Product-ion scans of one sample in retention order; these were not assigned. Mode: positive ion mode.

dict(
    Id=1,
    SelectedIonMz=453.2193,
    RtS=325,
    MZ=[451.2322,451.1691,440.1431,405.8614,393.2940,381.9342,366.9516,339.2764,339.1115,311.0142,302.7357,277.7444,145.0256,140.1451],
    relInt=[83,94,100,67,61,74,54,67,78,50,13,61,89,72]
)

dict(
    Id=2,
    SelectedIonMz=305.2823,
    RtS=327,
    MZ=[303.1580,289.1999,274.9372,249.1485,238.0819,223.0020,148.0399,137.0588,98.0498,97.9986,97.8588],
    relInt=[70,56,61,58,47,100,53,100,28,19,23]
)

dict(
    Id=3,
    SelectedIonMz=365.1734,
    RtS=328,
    MZ=[363.2953,363.2498,343.2003,342.2540,341.3678,327.0926,323.0189,321.0914,317.2006,305.2394,305.0379,295.0811,272.9652,267.2643,254.0702,253.1327,224.8294,213.9214,212.8957,158.9642,155.0842,96.0785],
    relInt=[48,49,78,65,62,73,49,58,78,49,66,56,72,48,51,44,73,52,56,100,41,45]
)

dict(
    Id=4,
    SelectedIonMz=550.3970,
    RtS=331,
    MZ=[548.7653,548.3553,547.9223,547.8571,527.8293,505.2464,494.3125,458.9801,415.2835,412.9319,403.2686,384.1099,378.8654,365.1399,358.9447,348.1665,303.1509,288.2196,270.2411,250.1855,226.9487,147.0155],
    relInt=[100,51,44,32,57,33,56,56,50,42,78,57,62,47,32,47,47,68,54,42,38,46]
)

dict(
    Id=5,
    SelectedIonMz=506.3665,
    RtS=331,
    MZ=[497.2133,461.8951,460.8185,436.9812,434.8675,392.8638,376.8896,368.0417,345.1595,338.9025,304.8502,287.8618,266.1662,255.0157,244.8783,228.9487,226.9428,218.0046],
    relInt=[88,94,80,63,94,63,67,71,100,51,67,59,71,86,73,10,51,41]
)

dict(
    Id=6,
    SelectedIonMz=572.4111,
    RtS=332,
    MZ=[570.8685,570.3823,570.3525,569.8710,562.3607,558.3398,550.9948,531.8858,528.8992,487.0122,476.9733,467.1894,439.9132,395.3040,373.1573,362.9237,362.8517,324.2429,226.9487,216.9164,199.1175,141.0010],
    relInt=[67,56,47,45,86,89,30,47,37,39,83,67,47,45,92,72,53,59,55,39,69,100]
)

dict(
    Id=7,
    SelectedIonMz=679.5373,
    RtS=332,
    MZ=[677.4124,676.4911,670.5704,668.7690,659.2676,647.3755,613.1639,598.0152,570.8496,570.7689,555.2985,497.9588,481.0916,429.2944,382.3228,382.2839,329.8610,256.9538,210.8748],
    relInt=[100,40,62,33,45,58,45,72,80,67,62,40,15,48,43,35,77,77,53]
)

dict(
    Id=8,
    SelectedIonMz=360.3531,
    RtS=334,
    MZ=[354.9165,325.2318,321.9151,319.9340,314.8774,274.9436,256.2305,255.2342,249.1171,226.9458,226.2153,210.1764,201.1604,165.9819,158.9597,150.1113,132.1001,129.0639,114.0932,106.9954,105.0030,100.0788],
    relInt=[19,19,17,13,32,29,18,100,23,17,21,17,12,23,24,22,92,24,31,20,21,37]
)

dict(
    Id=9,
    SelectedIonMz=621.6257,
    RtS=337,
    MZ=[566.2820,555.3168,534.1723,525.9845,477.9943,416.8736,398.8986,382.2991,349.4107,345.2073,338.1009,324.2709,323.2736,322.2693,320.3074,307.1672,307.1254,299.0643,278.2779,252.8255,252.1365,244.8781],
    relInt=[16,12,10,9,12,13,12,9,7,9,8,12,21,100,9,9,10,12,9,15,9,7]
)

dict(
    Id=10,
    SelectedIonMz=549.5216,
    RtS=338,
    MZ=[546.3218,528.5013,519.0106,509.4801,455.2972,367.8815,323.2797,322.2689,289.7682,287.1839,244.9249,213.8456],
    relInt=[29,48,52,26,14,37,39,100,7,24,49,25]
)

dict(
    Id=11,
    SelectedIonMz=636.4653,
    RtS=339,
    MZ=[497.1469,432.3329,431.9111,430.9037,390.2623,362.9367,324.2865,323.2726,322.2695,311.0982,295.0947,282.2806,264.9734,254.8951,250.1698,240.9167,226.9481,158.9647,131.8650],
    relInt=[15,11,23,21,26,31,31,24,100,40,13,26,26,27,37,26,28,28,8]
)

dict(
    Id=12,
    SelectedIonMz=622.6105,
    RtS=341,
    MZ=[580.7386,575.9171,574.4479,542.7805,538.7935,521.3151,490.9663,422.8241,367.2562,353.0453,322.2692,297.3026,231.0996,158.9672],
    relInt=[26,18,15,25,18,31,40,17,43,26,100,22,26,29]
)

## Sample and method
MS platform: maXis
Preparation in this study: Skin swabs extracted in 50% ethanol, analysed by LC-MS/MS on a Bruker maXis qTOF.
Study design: Skin swab samples were collected from 17 facial spots of one volunteer every day for 10 days to map the skin surface chemistry over time. Beauty products used by the subject were also analysed to relate skin molecules to product exposure.
Sample: material: beauty product; run type: standard
Title: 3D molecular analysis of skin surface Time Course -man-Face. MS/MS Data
